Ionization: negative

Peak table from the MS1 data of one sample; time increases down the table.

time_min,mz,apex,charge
7.30,448.946,2.2e3,-
7.30,578.087,1.7e3,-
7.34,562.113,2.2e3,-
7.38,432.972,3.2e3,-
7.38,160.957,2.8e3,-
7.38,434.969,2.2e3,-
7.38,387.115,1.9e3,-
7.38,259.007,1.9e3,-
7.38,435.019,1.5e3,-
7.38,450.943,1.5e3,-
7.45,112.531,2.1e3,-
7.49,528.167,3.2e3,-
7.49,401.023,2.9e3,-
7.49,568.073,1.8e3,-
7.49,222.956,1.7e3,-
7.53,162.954,2.0e3,-
7.61,390.940,2.1e3,-
7.61,416.090,2.0e3,-
7.65,399.026,5.0e3,-
7.69,207.051,9.4e3,-
7.69,876.333,4.2e3,1
7.69,520.081,1.9e3,-
7.69,326.974,1.7e3,-
7.74,643.175,2.2e3,-
7.78,747.413,7.4e3,-
7.78,161.046,2.6e3,-
7.78,286.950,2.3e3,-
7.78,479.033,2.0e3,-
7.78,964.349,1.9e3,-
7.78,321.083,1.7e3,-
7.82,323.029,1.1e4,1
7.82,504.107,3.2e3,-
7.82,457.051,2.5e3,-
7.82,392.937,2.3e3,-
7.82,311.000,1.9e3,-
7.82,515.056,1.7e3,-
7.86,374.966,4.2e3,-
7.86,460.996,3.7e3,-
7.86,376.963,2.7e3,-
7.90,289.018,1.0e4,1
7.90,1146.696,6.0e3,1
7.90,304.992,5.8e3,-
7.90,963.346,5.0e3,-
7.90,445.022,3.4e3,-
7.90,748.416,3.3e3,-
7.94,308.045,1.9e3,-
7.94,304.983,1.5e3,-
7.98,405.049,2.8e3,-
7.98,327.093,2.8e3,-
7.98,303.034,2.8e3,-
8.02,1145.693,7.9e3,-
8.02,533.017,5.3e3,-
8.02,517.043,4.0e3,-
8.02,865.301,2.6e3,-
8.06,375.055,4.9e3,-
8.06,383.021,4.6e3,-
8.06,591.024,3.0e3,-
8.06,391.029,2.6e3,-
8.06,398.995,2.5e3,-
8.06,697.213,1.6e3,-
8.09,575.048,2.5e3,-
8.09,569.032,1.9e3,-
8.09,329.013,1.9e3,-
8.09,180.520,1.5e3,-
8.12,629.185,1.1e4,1
8.12,833.064,5.2e3,1
8.12,621.015,4.2e3,-
8.12,380.156,3.9e3,-
8.12,511.026,3.1e3,-
8.12,817.090,3.0e3,-
8.12,586.199,2.9e3,-
8.12,849.035,2.8e3,-
8.12,222.765,2.7e3,-
8.15,583.047,1.1e4,1
8.15,547.152,5.3e3,-
8.15,339.057,4.6e3,-
8.15,811.076,3.8e3,-
8.15,611.046,2.7e3,-
8.15,677.999,2.6e3,-
8.15,391.969,2.5e3,-
8.15,795.111,2.3e3,-
8.15,377.005,2.3e3,-
8.15,627.024,2.0e3,-
8.15,505.120,2.0e3,-
8.18,1035.366,1.2e4,1
8.18,173.009,9.4e3,-
8.18,385.099,6.1e3,-
8.18,639.104,5.6e3,-
8.18,827.048,3.1e3,-
8.18,433.049,2.4e3,-
8.18,205.540,2.3e3,-
8.18,857.209,1.9e3,-
8.18,656.087,1.7e3,-
8.18,875.095,1.5e3,-
8.21,693.036,9.4e3,1
8.21,905.084,7.8e3,1
8.21,554.146,7.4e3,1
8.21,699.043,5.8e3,-
8.21,899.069,4.1e3,-
8.21,144.354,3.1e3,-
8.21,867.130,2.9e3,-
8.21,473.000,2.8e3,-
8.21,425.005,2.6e3,-
8.21,599.020,2.5e3,-
8.21,435.037,2.4e3,-
8.21,707.991,2.0e3,1
8.21,497.152,1.8e3,-
8.24,463.990,9.8e3,-
8.24,216.531,7.1e3,-
8.24,921.056,5.9e3,1
8.24,671.041,5.1e3,1
8.24,449.974,4.7e3,-
8.24,401.034,4.6e3,-
8.24,586.172,3.2e3,-
8.24,224.518,3.1e3,-
8.24,102.518,2.9e3,-
8.24,464.999,2.7e3,-
8.24,531.037,2.5e3,-
8.24,715.018,2.4e3,-
8.28,455.042,1.3e4,-
8.28,471.016,1.0e4,1
8.28,883.098,7.6e3,1
8.28,889.112,4.8e3,1
8.28,692.015,4.3e3,1
8.28,821.442,2.0e3,-
8.28,668.995,2.0e3,-
8.28,927.066,1.9e3,-
8.28,943.039,1.5e3,-
8.28,642.055,1.5e3,-
8.31,288.997,5.3e3,-
8.31,683.068,4.2e3,-
8.31,528.088,3.3e3,-
8.31,464.959,2.6e3,-
8.31,486.988,2.4e3,-
8.31,891.068,2.4e3,-
8.31,690.988,2.0e3,-
8.31,495.031,1.9e3,-
8.31,485.972,1.9e3,-
8.31,303.013,1.7e3,-
8.34,647.070,9.4e3,1
8.34,492.999,2.6e3,-
8.34,477.025,2.2e3,-
8.34,324.985,1.9e3,-
8.34,303.953,1.7e3,-
8.34,869.080,1.7e3,-
8.34,679.003,1.6e3,-
8.38,641.052,5.5e3,-
8.38,675.013,2.7e3,-
8.38,907.038,2.1e3,-
8.38,605.195,2.0e3,-
8.38,677.011,1.6e3,-
8.41,273.023,9.0e3,-
8.41,663.046,8.8e3,1
8.41,441.027,4.8e3,-
8.41,685.027,2.5e3,-
8.41,679.023,2.3e3,-
8.41,322.045,2.3e3,-
8.41,450.983,2.0e3,-
8.41,310.979,1.9e3,-
8.41,447.991,1.7e3,-
8.41,262.994,1.5e3,-
8.44,435.019,1.2e4,1
8.44,191.020,6.8e3,-
8.44,405.029,3.5e3,-
8.44,486.989,1.8e3,-
8.44,1057.348,1.6e3,-
8.48,669.053,2.1e3,-
8.51,457.001,4.4e3,-
8.51,796.098,2.9e3,-
8.51,295.005,2.0e3,-
8.51,432.972,1.8e3,-
8.55,538.084,8.2e3,1
8.55,560.066,5.3e3,1
8.55,592.102,2.5e3,-
8.55,576.041,2.2e3,-
8.55,766.111,2.2e3,-
8.55,334.994,2.1e3,-
8.58,576.128,5.1e3,-
8.58,462.961,3.6e3,-
8.62,348.103,1.1e4,-
8.62,446.987,7.9e3,-
8.62,448.985,5.7e3,1
8.62,802.108,2.9e3,1
8.62,440.930,1.8e3,-
8.66,818.082,3.0e3,1
8.66,160.957,2.8e3,-
8.66,302.924,1.6e3,-
8.70,780.126,5.0e3,-
8.70,612.039,2.9e3,-
8.70,636.052,1.8e3,-
8.73,590.056,1.3e4,1
8.73,414.044,1.3e4,1
8.73,392.062,1.0e4,1
8.73,566.027,7.3e3,1
8.73,715.103,6.5e3,1
8.73,526.120,6.2e3,1
8.73,173.028,5.9e3,-
8.73,588.009,5.3e3,-
8.73,430.018,4.9e3,-
8.73,695.168,4.4e3,1
8.73,596.064,3.9e3,-
8.73,921.148,2.8e3,1
8.73,276.050,2.8e3,-
8.73,115.353,2.6e3,-
8.73,288.947,2.4e3,-
8.73,404.015,2.1e3,-
8.73,603.983,2.0e3,-
8.73,482.032,1.9e3,-
8.73,476.015,1.8e3,-
8.73,444.025,1.8e3,-
8.73,605.012,1.7e3,-
8.73,619.175,1.6e3,-
8.77,394.108,4.3e3,1
8.77,731.076,3.0e3,-
8.77,380.129,2.9e3,-
8.77,590.006,2.7e3,-
8.77,498.006,1.5e3,-
8.77,960.457,1.5e3,1
8.81,875.330,1.3e4,1
8.85,266.965,2.5e3,-
8.85,349.106,2.0e3,-
8.85,348.921,1.5e3,-
8.89,659.397,1.4e4,-
8.89,662.104,5.5e3,-
8.89,399.026,3.5e3,-
8.89,416.091,2.7e3,-
8.89,868.148,1.5e3,-
8.94,568.074,2.2e3,-
8.99,568.095,1.0e4,-
9.03,323.028,1.1e4,-
9.06,877.210,1.0e4,-
9.06,127.683,8.3e3,-
9.08,474.111,1.2e4,-
9.11,789.083,1.2e4,-
9.14,202.515,1.3e4,-
9.14,805.051,8.5e3,-
9.14,997.444,8.1e3,-
9.14,298.529,7.9e3,-
9.14,1019.063,7.4e3,-
9.14,635.990,5.3e3,-
9.14,630.993,4.9e3,-
9.14,306.513,4.7e3,-
9.14,210.502,3.2e3,-
9.14,1035.028,2.9e3,-
9.17,841.994,1.2e4,-
9.17,650.989,1.0e4,-
9.17,649.967,1.0e4,1
9.17,864.994,6.8e3,-
9.17,1041.045,6.4e3,-
9.17,135.010,5.4e3,-
9.17,641.021,4.8e3,-
9.17,1057.011,4.6e3,-
9.17,857.966,3.5e3,-
9.17,1025.075,3.2e3,-
9.20,656.995,5.7e3,-
9.20,309.520,2.8e3,-
9.20,673.043,2.4e3,-
9.23,442.984,1.2e4,-
9.23,611.072,7.3e3,-
9.23,806.419,6.6e3,-
9.23,841.046,6.2e3,-
9.23,642.002,6.2e3,1
9.23,857.020,3.6e3,-
9.23,457.940,2.7e3,-
9.26,649.030,1.4e4,1
9.26,863.036,4.4e3,-
9.26,847.063,3.8e3,-
9.26,663.983,3.0e3,1
9.26,655.036,3.0e3,-
9.26,173.009,2.6e3,-
9.26,665.008,1.9e3,-
9.26,649.009,1.8e3,-
9.29,449.974,9.6e3,-
9.29,877.053,4.0e3,-
9.29,209.523,3.8e3,-
9.29,645.179,3.7e3,-
9.29,855.062,3.3e3,-
9.29,345.044,2.5e3,-
9.29,679.003,2.3e3,-
9.29,657.026,2.2e3,-
9.29,471.957,2.0e3,-
9.29,893.022,2.0e3,-
9.29,871.033,1.8e3,-
9.29,139.682,1.5e3,-
9.32,663.046,1.3e4,1
9.32,457.000,6.2e3,-
9.32,625.088,3.3e3,-
9.32,861.080,3.2e3,-
9.32,678.000,2.8e3,-
9.32,259.007,2.2e3,-
9.32,222.765,1.9e3,-
9.32,463.009,1.6e3,-
9.35,441.027,9.5e3,1
9.35,891.068,4.4e3,-
9.35,669.052,3.8e3,-
9.35,869.078,3.1e3,-
9.35,685.028,3.0e3,-
9.35,875.096,2.8e3,-
9.35,656.018,2.2e3,-
9.35,907.038,2.1e3,-
9.35,1037.371,1.7e3,-
9.35,224.763,1.6e3,-
9.38,385.099,2.1e3,-
9.38,586.173,2.0e3,-
9.38,679.024,1.8e3,-
9.38,478.983,1.6e3,-
9.38,425.005,1.5e3,-
9.42,677.061,1.3e4,1
9.42,655.069,1.1e4,1
9.42,455.043,1.0e4,1
9.42,471.016,5.7e3,-
9.42,463.990,5.6e3,-
9.42,554.146,4.0e3,1
9.42,216.531,3.9e3,-
9.42,102.518,2.3e3,-
9.42,547.152,2.0e3,-
9.42,671.042,1.7e3,-
9.42,144.354,1.7e3,-
9.42,693.040,1.6e3,-
9.42,473.001,1.5e3,-
9.46,273.023,9.5e3,1
9.46,905.085,3.2e3,-
9.46,883.096,2.9e3,-
9.46,675.013,2.7e3,-
9.46,889.113,2.4e3,-
9.46,405.049,2.3e3,-
9.46,699.044,1.8e3,-
9.46,677.009,1.6e3,-
9.46,899.068,1.5e3,-
9.49,819.434,9.7e3,1
9.49,1035.367,8.7e3,1
9.49,220.959,8.4e3,-
9.49,288.997,3.4e3,-
9.49,683.068,3.1e3,-
9.49,495.031,2.3e3,-
9.49,464.999,1.6e3,-
9.49,693.019,1.6e3,-
9.49,867.130,1.6e3,-
9.49,913.050,1.5e3,-
9.52,609.169,1.2e4,1
9.52,449.131,7.4e3,1
9.52,492.999,1.9e3,-
9.52,668.996,1.8e3,-
9.52,403.125,1.6e3,-
9.52,692.016,1.6e3,-
9.56,464.099,6.6e3,1
9.56,462.961,2.9e3,-
9.56,357.089,2.1e3,-
9.56,464.959,2.0e3,-
9.56,102.518,1.9e3,-
9.56,690.988,1.5e3,-
9.60,592.102,1.9e3,-
9.60,262.994,1.8e3,-
9.60,308.045,1.7e3,-
9.63,215.017,2.9e3,-
9.63,540.188,2.5e3,-
9.63,437.025,2.4e3,-
9.63,1247.724,1.9e3,1
9.63,597.064,1.9e3,-
9.63,333.023,1.9e3,-
9.63,226.065,1.8e3,-
9.63,413.011,1.6e3,-
9.67,317.049,5.4e3,-
9.67,391.029,5.2e3,-
9.67,388.982,4.1e3,-
9.67,603.080,3.7e3,-
9.67,977.362,3.3e3,1
9.67,327.094,3.3e3,-
9.67,761.429,3.1e3,-
9.67,390.979,2.8e3,-
9.67,147.030,2.3e3,-
9.67,397.037,2.0e3,-
9.67,518.122,1.9e3,-
9.67,545.075,1.6e3,-
9.71,583.189,1.3e4,1
9.71,525.184,3.5e3,-
9.71,361.039,3.2e3,-
9.71,367.000,2.5e3,-
9.71,619.056,2.3e3,-
9.71,496.140,2.2e3,-
9.71,641.195,1.6e3,-
9.71,368.997,1.6e3,-
9.71,276.988,1.6e3,-
9.74,423.151,9.8e3,1
9.74,378.098,3.3e3,-
9.74,597.116,2.6e3,-
9.74,569.173,1.8e3,-
9.74,577.132,1.7e3,-
9.74,413.122,1.7e3,-
9.74,811.215,1.6e3,-
9.78,162.954,2.1e3,-
9.78,584.142,1.5e3,-
9.82,295.005,2.1e3,-
9.86,334.994,2.1e3,-
9.90,496.125,1.8e3,-
9.94,1049.294,1.5e3,-
9.98,865.300,2.8e3,1
10.02,394.108,6.2e3,1
10.02,401.023,2.1e3,-
10.02,354.937,2.0e3,-
